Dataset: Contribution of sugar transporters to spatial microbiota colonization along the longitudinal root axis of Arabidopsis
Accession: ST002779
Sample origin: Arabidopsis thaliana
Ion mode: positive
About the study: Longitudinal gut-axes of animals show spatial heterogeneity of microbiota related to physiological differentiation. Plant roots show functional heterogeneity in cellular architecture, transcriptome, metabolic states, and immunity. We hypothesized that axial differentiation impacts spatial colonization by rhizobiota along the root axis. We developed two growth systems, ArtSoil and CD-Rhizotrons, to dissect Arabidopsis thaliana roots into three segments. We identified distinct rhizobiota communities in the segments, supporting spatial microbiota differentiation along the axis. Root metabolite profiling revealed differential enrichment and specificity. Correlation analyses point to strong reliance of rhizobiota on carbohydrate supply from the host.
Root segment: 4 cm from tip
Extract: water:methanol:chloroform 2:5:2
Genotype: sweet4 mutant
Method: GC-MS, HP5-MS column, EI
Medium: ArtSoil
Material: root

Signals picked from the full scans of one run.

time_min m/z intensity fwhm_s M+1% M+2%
14.08 117.0 1.8e4 2 - -
14.09 285.2 1.8e4 2 25 6
14.28 157.0 1.3e4 2 16 8
14.29 73.1 4.8e4 3 11 -
14.29 290.1 1.9e4 2 25 12
14.29 173.0 1.5e4 2 17 -
14.39 245.1 2.9e4 2 21 11
14.53 217.1 9.9e4 2 21 9
14.53 73.1 7.6e4 2 11 -
14.53 103.0 7.5e4 2 10 6
14.53 307.1 7.5e4 2 30 14
14.53 277.1 1.6e4 2 30 14
14.53 133.0 1.3e4 2 - -
14.59 205.1 2.3e4 2 23 -
14.59 275.1 1.3e4 2 29 -
14.59 219.1 1.3e4 3 - -
14.59 261.1 1.7e4 2 - -
14.60 73.1 1.3e5 2 10 -
14.60 188.1 4.1e4 2 - -
14.60 187.1 3.0e4 2 - -
14.60 189.1 2.8e4 2 - -
14.60 243.1 2.7e4 2 27 -
14.60 100.0 2.4e4 2 - -
14.60 201.1 1.7e4 2 - -
14.60 171.1 1.4e4 2 - -
14.60 316.1 1.3e4 1 - -
14.60 146.1 1.2e4 2 - -
14.60 331.2 1.1e5 1 32 17
14.60 431.2 3.2e4 1 42 26
14.60 446.2 3.1e4 1 40 22
14.61 217.1 8.0e4 3 21 -
14.61 307.1 5.9e4 2 30 15
14.61 103.0 5.1e4 2 10 7
14.68 191.1 1.7e4 2 20 -
14.75 205.1 1.6e6 2 20 10
14.75 73.1 1.1e6 2 9 9
14.75 147.1 9.6e5 2 16 10
14.75 160.1 8.2e5 2 17 5
14.75 217.1 6.7e5 2 21 10
14.75 103.1 2.8e5 2 10 17
14.75 129.1 2.2e5 2 - -
14.75 117.0 1.8e5 2 10 8
14.75 189.1 1.6e5 2 - -
14.75 133.0 1.5e5 2 14 9
14.75 231.1 8.4e4 2 - -
14.75 89.0 6.2e4 2 10 6
14.75 130.1 4.8e4 2 - -
14.75 201.1 4.2e4 2 - -
14.75 190.1 4.0e4 2 - -
14.75 163.0 3.7e4 2 16 9
14.75 234.1 3.2e4 2 28 9
14.75 143.0 3.2e4 2 18 -
14.75 374.2 2.6e4 2 32 -
14.75 101.0 2.5e4 2 - -
14.75 100.0 2.5e4 2 - -
14.75 244.1 2.4e4 2 - -
14.75 246.1 2.4e4 2 - -
14.75 175.0 1.9e4 2 19 -
14.75 275.1 1.9e4 2 - -
14.75 210.1 1.8e4 2 18 13
14.75 114.0 1.8e4 2 - -
14.75 102.1 1.8e4 2 - -
14.75 145.0 1.7e4 2 - -
14.75 366.2 1.6e4 2 31 9
14.75 172.1 1.6e4 2 - -
14.75 276.1 1.5e4 2 - -
14.75 142.0 1.5e4 2 - -
14.75 243.1 1.4e4 2 - -
14.75 127.0 1.3e4 4 - -
14.75 116.1 1.3e4 2 - -
14.75 202.1 1.3e4 2 - -
14.75 128.1 1.2e4 2 - -
14.75 115.0 1.2e4 2 - -
14.75 319.2 2.4e6 2 30 15
14.75 157.1 2.5e5 2 19 10
14.75 229.1 2.2e5 2 28 -
14.75 204.1 1.6e5 2 - -
14.75 291.1 9.6e4 2 31 18
14.75 307.2 9.5e4 2 29 14
14.75 191.1 8.8e4 2 20 9
14.75 305.1 7.7e4 2 - -
14.75 277.1 7.5e4 2 32 16
14.75 364.2 7.2e4 2 - -
14.75 274.1 5.6e4 2 - -
14.75 262.1 5.4e4 2 27 12
14.75 131.0 5.3e4 2 - -
14.75 233.1 4.7e4 2 - -
14.75 216.1 4.6e4 2 - -
14.75 221.1 3.9e4 2 24 15
14.75 365.2 3.6e4 2 - -
14.75 306.1 3.2e4 2 - -
14.75 300.1 2.9e4 2 26 -
14.75 232.1 2.8e4 2 - -
14.75 177.1 2.4e4 2 19 11
14.75 269.1 2.4e4 2 - -
14.75 376.2 2.2e4 2 32 16
14.75 203.1 2.2e4 2 - -
14.75 173.1 2.0e4 2 - -
14.75 343.1 1.9e4 2 - -
14.75 186.1 1.6e4 2 - -
14.75 466.2 1.5e4 2 38 21
14.75 83.0 1.5e4 2 - -
14.75 215.1 1.4e4 2 - -
14.75 464.3 1.4e4 2 39 -
14.75 344.1 1.2e4 2 - -
14.91 73.1 2.5e5 2 9 -
14.91 160.1 1.2e5 2 19 5
14.91 103.1 8.6e4 2 10 9
14.91 157.1 4.6e4 2 16 12
14.91 133.0 3.8e4 2 16 10
14.91 89.0 1.6e4 2 14 -
14.91 191.1 1.4e4 2 21 13
14.91 201.1 1.3e4 2 - -
14.91 319.2 3.9e5 2 29 14
14.91 205.1 2.7e5 2 19 11
14.91 147.1 2.4e5 3 16 9
14.91 217.1 1.1e5 2 23 11
14.91 129.1 4.4e4 2 - -
14.91 229.1 3.6e4 2 - -
14.91 117.0 3.5e4 2 11 12
14.91 204.1 2.9e4 2 - -
14.91 189.1 2.8e4 2 - -
14.91 307.1 1.8e4 2 29 16
14.91 233.1 1.8e4 2 - -
14.91 277.1 1.5e4 2 31 16
14.91 131.0 1.5e4 3 - -
14.91 291.1 1.4e4 2 - -
14.91 305.1 1.3e4 2 - -
15.13 281.0 4.5e4 2 29 17
15.13 73.1 4.2e4 3 - -
15.13 221.1 2.7e4 2 22 14
15.13 355.1 2.1e4 2 38 24
15.13 429.1 2.1e4 2 41 28
15.13 341.0 1.7e4 2 31 26
15.13 207.0 1.5e4 2 22 15
15.13 503.2 2.0e4 2 47 -
15.17 217.1 1.2e4 2 25 16
15.33 217.1 2.9e4 2 24 15
15.34 204.1 5.8e4 2 22 10
15.34 73.1 3.4e4 3 - -
15.34 191.1 2.8e4 2 19 11
15.44 293.2 3.7e4 2 29 8
15.53 117.0 1.2e4 3 17 -
15.55 292.1 3.2e4 2 31 16
15.55 217.1 2.2e4 2 - -
15.55 319.2 2.1e4 2 32 19
15.55 205.1 1.7e4 2 23 -
15.55 305.1 1.4e4 2 34 -
15.63 67.0 1.4e4 2 - -
15.63 313.3 7.0e5 2 24 7
15.63 117.0 5.1e5 2 10 4
15.63 73.1 3.0e5 2 10 -
15.63 132.0 2.8e5 2 - -
15.63 75.0 2.2e5 2 8 7
15.63 129.0 2.0e5 2 14 -
15.63 145.1 1.8e5 2 13 -
15.63 131.0 8.3e4 2 - -
15.63 328.3 6.4e4 2 29 8
15.63 201.1 6.0e4 2 19 7
15.63 133.1 5.5e4 2 - -
15.63 69.1 4.0e4 2 - -
15.63 285.2 3.7e4 2 26 8
15.63 269.2 3.6e4 2 28 25
15.63 116.1 2.9e4 2 - -
15.63 83.1 2.4e4 2 - -
15.63 187.1 2.3e4 2 - -
15.63 97.1 2.2e4 2 - -
15.63 95.1 2.2e4 2 - -
15.63 185.1 2.0e4 2 18 -
15.63 159.1 2.0e4 2 19 7
15.63 98.1 1.9e4 2 - -
15.63 81.1 1.9e4 2 - -
15.63 143.0 1.8e4 2 - -
15.63 243.1 1.8e4 2 24 9
15.63 134.0 1.5e4 2 - -
15.63 171.1 1.5e4 2 18 -
15.63 229.1 1.4e4 2 - -
15.63 257.2 1.3e4 2 25 11
15.63 111.1 1.3e4 1 - -
15.94 259.1 1.6e4 2 21 13
16.00 73.1 3.8e4 8 - -
16.00 159.1 2.1e4 2 17 4
16.00 258.1 5.5e4 2 23 6
16.00 243.1 1.6e4 2 24 9
16.10 217.1 2.2e4 7 - -
16.10 361.2 1.6e4 2 31 17
16.24 305.1 6.2e4 2 30 16
16.24 217.1 5.9e4 2 22 9
16.24 191.1 3.0e4 2 19 14
16.24 265.1 1.6e4 2 26 -
16.24 319.1 1.5e4 2 - -
16.24 204.1 1.3e4 2 - -
16.25 318.2 3.3e4 2 - -
16.25 73.1 5.3e4 3 10 -
16.26 355.1 7.3e4 2 35 25
16.26 281.0 3.6e4 2 31 19
16.26 221.1 3.5e4 2 22 14
16.26 207.0 1.8e4 2 24 13
16.44 319.1 1.3e4 2 30 19
16.87 337.3 1.2e4 2 31 -
